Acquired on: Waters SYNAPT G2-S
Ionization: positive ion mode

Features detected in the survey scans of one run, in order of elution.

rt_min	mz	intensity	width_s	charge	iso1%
2.02	151.039	5.8e4	22	-	-
2.02	385.146	2.3e4	12	1	21
2.02	130.065	1.9e4	17	-	-
2.02	118.065	1.6e4	13	-	-
2.02	211.058	1.5e4	20	-	-
2.02	399.125	1.2e4	17	1	18
2.02	281.113	8.3e3	25	-	-
2.02	253.116	7.6e3	29	-	-
2.02	163.039	4.5e3	17	-	-
2.02	194.081	3.4e3	25	-	-
2.02	370.113	3.2e3	17	-	-
2.02	134.060	2.9e3	41	-	-
2.02	105.070	2.3e3	25	-	-
2.02	281.149	1.8e3	32	-	-
2.02	169.049	1.6e3	40	-	-
2.10	317.120	4.1e4	17	-	-
2.10	162.055	2.8e4	17	-	-
2.10	166.086	2.0e4	17	-	-
2.10	206.118	1.6e4	17	-	-
2.10	153.055	1.4e4	22	-	-
2.10	125.060	7.0e3	17	-	-
2.10	195.064	5.5e3	17	-	-
2.10	278.102	4.0e3	17	-	-
2.10	261.123	3.8e3	29	-	-
2.10	237.074	3.4e3	45	-	-
2.10	327.141	3.1e3	13	-	-
2.10	285.129	3.1e3	34	-	-
2.10	425.141	2.7e3	32	-	-
2.10	208.097	2.6e3	57	-	-
2.10	246.112	2.6e3	29	-	-
2.10	409.110	2.5e3	13	-	-
2.10	151.075	2.3e3	44	-	-
2.10	276.085	2.0e3	32	-	-
2.10	244.081	2.0e3	29	-	-
2.10	274.106	1.6e3	34	-	-
2.15	197.129	1.7e4	13	-	-
2.15	192.065	1.1e4	29	-	-
2.15	165.054	4.0e3	17	-	-
2.15	288.089	3.0e3	25	-	-
2.15	423.126	2.6e3	29	-	-
2.15	311.146	2.4e3	37	-	-
2.15	209.080	2.1e3	45	-	-
2.15	167.070	1.5e3	45	-	-
2.15	191.107	1.4e3	74	-	-
2.24	266.139	3.0e4	34	-	-
2.24	395.094	2.4e4	20	-	-
2.24	263.102	1.6e4	17	-	-
2.24	219.063	9.3e3	20	-	-
2.24	340.175	7.8e3	17	-	-
2.24	342.191	7.0e3	20	1	21
2.24	383.130	6.1e3	15	1	20
2.24	379.099	5.9e3	20	-	-
2.24	207.065	5.0e3	24	-	-
2.24	427.192	4.9e3	37	-	-
2.24	407.094	4.2e3	15	-	-
2.24	149.060	4.1e3	25	-	-
2.24	231.063	3.9e3	25	-	-
2.24	179.070	3.8e3	36	-	-
2.24	133.101	3.4e3	17	-	-
2.24	276.125	3.0e3	20	-	-
2.24	225.124	3.0e3	24	-	-
2.24	220.061	2.7e3	24	-	-
2.24	439.158	2.6e3	25	-	-
2.24	303.086	2.5e3	20	-	-
2.24	181.086	2.4e3	49	-	-
2.24	163.075	2.4e3	34	-	-
2.24	197.079	2.3e3	37	-	-
2.24	235.059	2.0e3	37	-	-
2.24	253.105	1.9e3	24	-	-
2.24	441.173	1.7e3	45	-	-
2.24	161.097	1.7e3	37	-	-
2.24	249.073	1.5e3	41	-	-
2.24	304.119	1.4e3	42	-	-
2.29	130.050	1.2e6	12	-	-
2.29	265.118	7.5e5	12	-	-
2.29	248.092	2.2e5	12	-	-
2.29	136.076	1.6e5	17	-	-
2.29	129.066	1.5e5	25	-	-
2.29	247.108	1.2e5	20	-	-
2.29	147.077	8.5e4	17	-	-
2.29	219.113	3.8e4	12	-	-
2.29	220.097	2.6e4	12	-	-
2.29	239.090	1.5e4	17	-	-
2.29	267.122	1.1e4	17	-	-
2.29	193.087	7.6e3	17	-	-
2.29	453.209	3.9e3	15	-	-
2.29	185.022	3.6e3	32	-	-
2.29	421.110	2.4e3	25	-	-
2.29	215.125	1.9e3	20	-	-
2.35	118.065	1.3e5	15	-	-
2.35	319.126	1.1e5	37	-	-
2.35	202.048	9.4e4	20	-	-
2.35	105.034	6.6e4	20	-	-
2.35	283.115	2.3e4	24	1	24
2.35	123.044	1.6e4	15	-	-
2.35	243.134	1.0e4	25	-	-
2.35	467.186	7.9e3	29	-	-
2.35	241.105	7.8e3	37	-	-
2.35	180.065	7.3e3	32	-	-
2.35	237.123	6.9e3	32	-	-
2.35	226.108	5.9e3	24	-	-
2.35	397.110	5.5e3	15	-	-
2.35	391.099	4.9e3	32	-	-
2.35	353.083	4.8e3	33	-	-
2.35	145.029	4.0e3	32	-	-
2.35	425.177	3.1e3	33	-	-
2.35	113.986	2.5e3	42	-	-
2.35	229.105	1.9e3	20	-	-
2.35	437.103	1.8e3	45	-	-
2.43	431.115	2.9e4	17	-	-
2.43	130.066	2.4e4	25	-	-
2.43	177.055	1.8e4	12	1	12
2.43	274.068	9.8e3	15	-	-
2.43	152.071	7.2e3	15	-	-
2.43	326.196	5.7e3	29	-	-
2.43	174.054	2.6e3	20	-	-
2.43	366.117	2.4e3	45	-	-
2.43	191.002	1.7e3	20	-	-
2.43	233.080	1.5e3	42	-	-
2.49	302.196	1.1e4	28	-	-
2.49	294.169	5.8e3	25	-	-
2.49	236.128	1.4e3	62	-	-
2.49	465.172	1.4e3	25	-	-
2.57	225.110	1.3e5	17	-	-
2.57	381.116	1.1e4	17	-	-
2.57	149.096	7.9e3	17	-	-
2.57	144.081	5.9e3	36	-	-
2.57	146.060	5.3e3	17	-	-
2.57	205.086	4.8e3	17	-	-
2.57	443.191	3.7e3	20	-	-
2.57	235.131	3.0e3	25	-	-
2.57	107.086	2.6e3	29	-	-
2.57	196.096	2.4e3	24	-	-
2.57	367.135	2.3e3	24	-	-
2.57	121.101	2.3e3	17	-	-
2.57	413.265	1.9e3	100	-	-
2.57	263.090	1.8e3	49	-	-
2.57	131.086	1.6e3	62	-	-
2.63	369.151	5.2e4	17	-	-
2.63	211.144	4.3e4	25	-	-
2.63	193.121	3.4e3	20	-	-
2.63	147.044	3.2e3	17	-	-
2.63	316.212	3.2e3	44	-	-
2.63	427.157	2.9e3	45	-	-
2.63	135.117	2.8e3	20	-	-
2.63	172.976	1.9e3	17	-	-
2.63	251.126	1.8e3	20	-	-
2.63	355.100	1.7e3	37	-	-
2.63	289.115	1.6e3	37	-	-
2.63	259.098	1.5e3	24	-	-
2.71	330.227	5.8e3	12	-	-
2.71	260.090	3.0e3	32	-	-
2.71	234.084	1.9e3	25	-	-
2.71	195.101	1.4e3	57	-	-
2.77	374.084	3.4e4	17	-	-
2.77	235.169	2.8e4	12	1	17
2.77	130.065	2.4e4	17	-	-
2.77	176.071	1.2e4	20	-	-
2.77	199.021	1.2e4	17	-	-
2.77	451.192	1.1e4	12	-	-
2.77	177.128	7.5e3	20	-	-
2.77	105.034	6.2e3	25	-	-
2.77	411.200	5.7e3	20	-	-
2.77	429.211	4.7e3	40	1	41
2.77	328.211	4.0e3	20	1	24
2.77	217.159	2.2e3	40	-	-
2.83	121.029	3.5e4	28	-	-
2.83	230.079	9.5e3	28	-	-
2.83	249.110	5.4e3	15	-	-
2.83	307.115	2.4e3	20	-	-
2.83	291.120	1.7e3	49	-	-
2.91	344.206	3.2e4	17	-	-
2.91	221.079	8.1e3	20	-	-
2.91	151.075	3.5e3	28	-	-
2.91	123.044	3.5e3	20	-	-
2.91	235.095	3.3e3	17	-	-
2.91	163.076	3.1e3	17	-	-
2.91	135.081	2.1e3	41	-	-
2.91	277.067	1.9e3	25	-	-
2.91	154.966	1.9e3	33	-	-
2.91	263.127	1.6e3	23	-	-
2.97	279.131	2.5e4	20	-	-
2.97	208.094	1.4e4	28	-	-
2.97	399.125	8.1e3	16	-	-
2.97	207.065	4.0e3	16	-	-
2.97	427.193	4.0e3	21	-	-
2.97	425.140	2.6e3	21	-	-
2.97	471.220	2.5e3	23	-	-
2.97	407.094	2.4e3	21	-	-
2.97	147.077	2.1e3	28	-	-
2.97	147.044	1.6e3	21	-	-
3.05	120.081	4.4e3	16	-	-
3.05	123.081	3.0e3	16	-	-
3.05	323.157	1.6e3	33	-	-
3.05	427.157	1.5e3	28	-	-
3.10	287.200	4.8e3	20	-	-
3.10	521.234	3.9e3	21	-	-
3.10	291.131	2.4e3	20	-	-
3.10	381.113	1.7e3	13	-	-
3.18	191.070	1.4e4	15	-	-
